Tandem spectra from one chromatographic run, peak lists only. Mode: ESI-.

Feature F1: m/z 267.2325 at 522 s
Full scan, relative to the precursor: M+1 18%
{"productMz": [267.233],
 "intensity": [999]}

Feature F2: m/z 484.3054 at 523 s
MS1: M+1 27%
{"productMz": [126.905, 145.030, 171.010, 189.022, 312.291, 313.294],
 "intensity": [79, 38, 40, 42, 999, 93]}

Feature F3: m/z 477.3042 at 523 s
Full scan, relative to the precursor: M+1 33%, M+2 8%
{"productMz": [477.305, 477.361],
 "intensity": [999, 40]}

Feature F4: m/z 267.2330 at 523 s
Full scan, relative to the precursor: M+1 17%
{"productMz": [267.231],
 "intensity": [999]}

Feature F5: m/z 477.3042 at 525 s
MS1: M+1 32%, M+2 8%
{"productMz": [126.906, 477.304],
 "intensity": [31, 999]}

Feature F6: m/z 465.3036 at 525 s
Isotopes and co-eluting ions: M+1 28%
{"productMz": [126.906, 389.256, 407.264, 465.303],
 "intensity": [41, 240, 640, 999]}

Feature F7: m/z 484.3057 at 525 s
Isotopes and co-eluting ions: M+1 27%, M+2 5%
{"productMz": [126.906, 130.993, 145.029, 183.094, 189.014, 309.161, 312.290, 313.296],
 "intensity": [134, 65, 65, 95, 167, 64, 999, 160]}

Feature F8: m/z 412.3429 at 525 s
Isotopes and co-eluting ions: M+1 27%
{"productMz": [334.307],
 "intensity": [999]}

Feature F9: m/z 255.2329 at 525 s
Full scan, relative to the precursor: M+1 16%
{"productMz": [254.225, 255.231],
 "intensity": [265, 999]}

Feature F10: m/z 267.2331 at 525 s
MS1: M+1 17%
{"productMz": [267.231],
 "intensity": [999]}

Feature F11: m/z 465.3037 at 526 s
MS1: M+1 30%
{"productMz": [126.905, 389.254, 405.287, 407.264, 408.268, 465.304],
 "intensity": [48, 253, 36, 704, 35, 999]}

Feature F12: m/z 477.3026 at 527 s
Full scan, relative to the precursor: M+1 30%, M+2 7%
{"productMz": [126.905, 477.303],
 "intensity": [141, 999]}

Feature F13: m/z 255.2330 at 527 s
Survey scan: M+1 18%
{"productMz": [255.234],
 "intensity": [999]}

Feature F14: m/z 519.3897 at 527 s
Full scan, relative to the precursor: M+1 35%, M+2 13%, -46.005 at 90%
{"productMz": [473.384],
 "intensity": [999]}

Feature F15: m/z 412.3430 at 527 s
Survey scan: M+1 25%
{"productMz": [373.268],
 "intensity": [999]}

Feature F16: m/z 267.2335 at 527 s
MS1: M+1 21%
{"productMz": [267.232],
 "intensity": [999]}

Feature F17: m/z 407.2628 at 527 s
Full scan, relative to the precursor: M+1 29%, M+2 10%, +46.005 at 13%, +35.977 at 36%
{"productMz": [389.254, 390.250, 391.248, 407.265],
 "intensity": [999, 252, 140, 579]}

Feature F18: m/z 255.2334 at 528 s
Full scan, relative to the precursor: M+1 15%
{"productMz": [154.944, 255.234],
 "intensity": [91, 999]}

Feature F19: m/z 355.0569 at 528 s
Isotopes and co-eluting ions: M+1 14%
{"productMz": [126.904, 355.055],
 "intensity": [828, 999]}

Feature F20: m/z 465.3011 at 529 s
{"productMz": [126.905, 389.255, 405.288, 407.265, 465.305],
 "intensity": [118, 447, 56, 999, 528]}

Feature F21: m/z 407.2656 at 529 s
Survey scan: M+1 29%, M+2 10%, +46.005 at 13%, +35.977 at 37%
{"productMz": [345.958, 389.256, 390.254, 407.268],
 "intensity": [161, 999, 748, 599]}

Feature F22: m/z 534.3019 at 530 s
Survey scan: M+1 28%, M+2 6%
{"productMz": [126.905, 165.012, 312.292, 313.295, 366.300, 473.386, 474.387, 475.389],
 "intensity": [999, 113, 895, 85, 37, 459, 110, 43]}

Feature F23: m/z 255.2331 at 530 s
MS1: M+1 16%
{"productMz": [255.234],
 "intensity": [999]}

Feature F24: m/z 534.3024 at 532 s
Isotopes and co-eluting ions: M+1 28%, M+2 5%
{"productMz": [126.905, 312.291, 313.294, 410.285, 473.385, 474.390, 475.390],
 "intensity": [999, 801, 166, 63, 523, 284, 92]}

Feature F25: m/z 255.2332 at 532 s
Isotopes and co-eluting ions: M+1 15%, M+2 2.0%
{"productMz": [255.232],
 "intensity": [999]}

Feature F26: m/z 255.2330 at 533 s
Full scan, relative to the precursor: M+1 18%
{"productMz": [237.222, 255.233],
 "intensity": [34, 999]}

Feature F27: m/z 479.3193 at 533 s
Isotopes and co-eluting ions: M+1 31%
{"productMz": [126.904, 389.258, 477.303, 479.317],
 "intensity": [119, 51, 53, 999]}

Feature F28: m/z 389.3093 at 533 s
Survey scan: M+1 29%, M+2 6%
{"productMz": [329.290],
 "intensity": [999]}

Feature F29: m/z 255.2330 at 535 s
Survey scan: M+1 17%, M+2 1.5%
{"productMz": [255.233],
 "intensity": [999]}

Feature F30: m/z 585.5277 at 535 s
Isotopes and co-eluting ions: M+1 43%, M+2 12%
{"productMz": [255.233, 256.236],
 "intensity": [999, 158]}

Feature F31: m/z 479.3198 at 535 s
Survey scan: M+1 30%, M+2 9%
{"productMz": [126.905, 477.304, 479.319],
 "intensity": [104, 93, 999]}

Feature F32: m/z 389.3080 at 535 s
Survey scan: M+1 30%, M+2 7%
{"productMz": [126.904],
 "intensity": [999]}

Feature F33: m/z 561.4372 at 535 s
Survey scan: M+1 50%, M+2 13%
{"productMz": [126.905, 255.233, 256.236, 305.200, 465.316],
 "intensity": [98, 999, 116, 51, 21]}

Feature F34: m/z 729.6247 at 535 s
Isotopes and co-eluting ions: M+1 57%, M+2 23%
{"productMz": [126.905, 255.233, 256.237, 473.387],
 "intensity": [47, 999, 175, 47]}

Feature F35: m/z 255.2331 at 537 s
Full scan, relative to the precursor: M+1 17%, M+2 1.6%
{"productMz": [237.222, 255.233],
 "intensity": [9, 999]}

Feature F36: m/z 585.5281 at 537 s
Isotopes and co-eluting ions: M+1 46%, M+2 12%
{"productMz": [255.233, 256.237],
 "intensity": [999, 179]}

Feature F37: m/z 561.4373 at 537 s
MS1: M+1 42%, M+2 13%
{"productMz": [126.905, 229.184, 254.740, 255.233, 256.236, 305.196, 305.252, 306.198, 333.213],
 "intensity": [40, 51, 23, 999, 170, 68, 27, 38, 20]}

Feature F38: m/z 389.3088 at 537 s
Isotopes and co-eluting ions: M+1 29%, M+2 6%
{"productMz": [330.291],
 "intensity": [999]}

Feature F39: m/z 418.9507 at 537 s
{"productMz": [126.904, 132.446, 255.233, 256.236],
 "intensity": [107, 81, 999, 311]}

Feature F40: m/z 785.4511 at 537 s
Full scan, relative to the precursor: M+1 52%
{"productMz": [126.905, 141.012, 255.232, 281.240, 785.449],
 "intensity": [112, 21, 21, 19, 999]}

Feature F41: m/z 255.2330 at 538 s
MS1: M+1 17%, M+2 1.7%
{"productMz": [237.221, 255.233],
 "intensity": [13, 999]}

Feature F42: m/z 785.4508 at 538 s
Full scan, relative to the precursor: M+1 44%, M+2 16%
{"productMz": [126.904, 316.200, 432.312, 783.477, 785.451],
 "intensity": [51, 10, 9, 10, 999]}

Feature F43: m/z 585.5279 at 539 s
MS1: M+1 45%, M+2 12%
{"productMz": [255.233, 256.236],
 "intensity": [999, 172]}

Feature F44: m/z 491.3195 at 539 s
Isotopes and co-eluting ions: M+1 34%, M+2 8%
{"productMz": [433.204, 473.210, 491.320],
 "intensity": [44, 43, 999]}

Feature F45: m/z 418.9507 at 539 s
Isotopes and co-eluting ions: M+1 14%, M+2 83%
{"productMz": [255.232, 256.237, 257.236, 418.953],
 "intensity": [999, 729, 100, 104]}

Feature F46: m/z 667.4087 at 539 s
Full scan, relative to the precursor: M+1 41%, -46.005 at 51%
{"productMz": [126.906, 256.231, 409.264, 667.408],
 "intensity": [447, 136, 151, 999]}

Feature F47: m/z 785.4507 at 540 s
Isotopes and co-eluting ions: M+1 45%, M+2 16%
{"productMz": [126.905, 783.483, 785.451],
 "intensity": [37, 17, 999]}

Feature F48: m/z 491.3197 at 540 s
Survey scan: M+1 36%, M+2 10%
{"productMz": [126.906, 491.320],
 "intensity": [84, 999]}

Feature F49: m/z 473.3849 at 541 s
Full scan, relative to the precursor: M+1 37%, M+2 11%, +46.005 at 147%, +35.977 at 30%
{"productMz": [457.352, 473.384],
 "intensity": [217, 999]}

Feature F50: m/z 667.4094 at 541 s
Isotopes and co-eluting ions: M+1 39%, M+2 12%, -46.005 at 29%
{"productMz": [126.905, 255.225, 667.409],
 "intensity": [999, 145, 711]}

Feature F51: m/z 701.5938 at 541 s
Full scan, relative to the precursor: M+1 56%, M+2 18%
{"productMz": [126.905, 181.089, 253.085, 264.986, 312.291, 313.293, 641.570, 642.571, 643.571],
 "intensity": [147, 91, 89, 75, 264, 105, 999, 704, 180]}

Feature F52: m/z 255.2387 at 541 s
{"productMz": [237.220],
 "intensity": [999]}

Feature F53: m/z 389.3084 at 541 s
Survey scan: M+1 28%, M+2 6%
{"productMz": [329.287],
 "intensity": [999]}

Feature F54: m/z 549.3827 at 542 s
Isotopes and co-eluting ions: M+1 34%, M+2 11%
{"productMz": [126.906, 167.106, 215.169, 229.181, 230.184, 231.190, 319.195, 335.191, 533.352, 549.385],
 "intensity": [110, 37, 41, 999, 120, 46, 95, 37, 37, 137]}

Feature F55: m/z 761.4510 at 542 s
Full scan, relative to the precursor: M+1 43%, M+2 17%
{"productMz": [126.905, 761.448],
 "intensity": [218, 999]}

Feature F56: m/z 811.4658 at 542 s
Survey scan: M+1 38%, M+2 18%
{"productMz": [126.904, 479.328, 641.385, 811.464],
 "intensity": [703, 230, 105, 999]}

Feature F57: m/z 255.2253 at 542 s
{"productMz": [253.216],
 "intensity": [999]}

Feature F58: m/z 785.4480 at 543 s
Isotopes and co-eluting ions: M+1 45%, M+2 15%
{"productMz": [126.905, 255.235, 785.448],
 "intensity": [130, 26, 999]}

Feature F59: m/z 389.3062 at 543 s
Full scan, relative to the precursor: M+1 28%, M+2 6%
{"productMz": [329.294],
 "intensity": [999]}

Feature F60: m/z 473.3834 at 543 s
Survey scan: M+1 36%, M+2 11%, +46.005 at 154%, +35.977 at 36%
{"productMz": [387.276, 473.386],
 "intensity": [159, 999]}

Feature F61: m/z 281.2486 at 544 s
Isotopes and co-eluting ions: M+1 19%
{"productMz": [140.338, 281.249],
 "intensity": [35, 999]}

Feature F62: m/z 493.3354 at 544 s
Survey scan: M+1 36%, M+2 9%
{"productMz": [363.187, 493.336],
 "intensity": [67, 999]}

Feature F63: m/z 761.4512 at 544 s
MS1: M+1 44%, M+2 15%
{"productMz": [126.906, 711.206, 761.452],
 "intensity": [192, 85, 999]}

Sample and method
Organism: Asparagopsis taxiformis
Instrument: Bruker timsTOF
Run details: sampling year: 2021; extract: crude extract; time: Winter; material: gametophyte thalli; site: Shikmona; chromatography: Reversed phase; Phenomenex Kinetex C18 (50 x 2.1mm,1.7um)
Project: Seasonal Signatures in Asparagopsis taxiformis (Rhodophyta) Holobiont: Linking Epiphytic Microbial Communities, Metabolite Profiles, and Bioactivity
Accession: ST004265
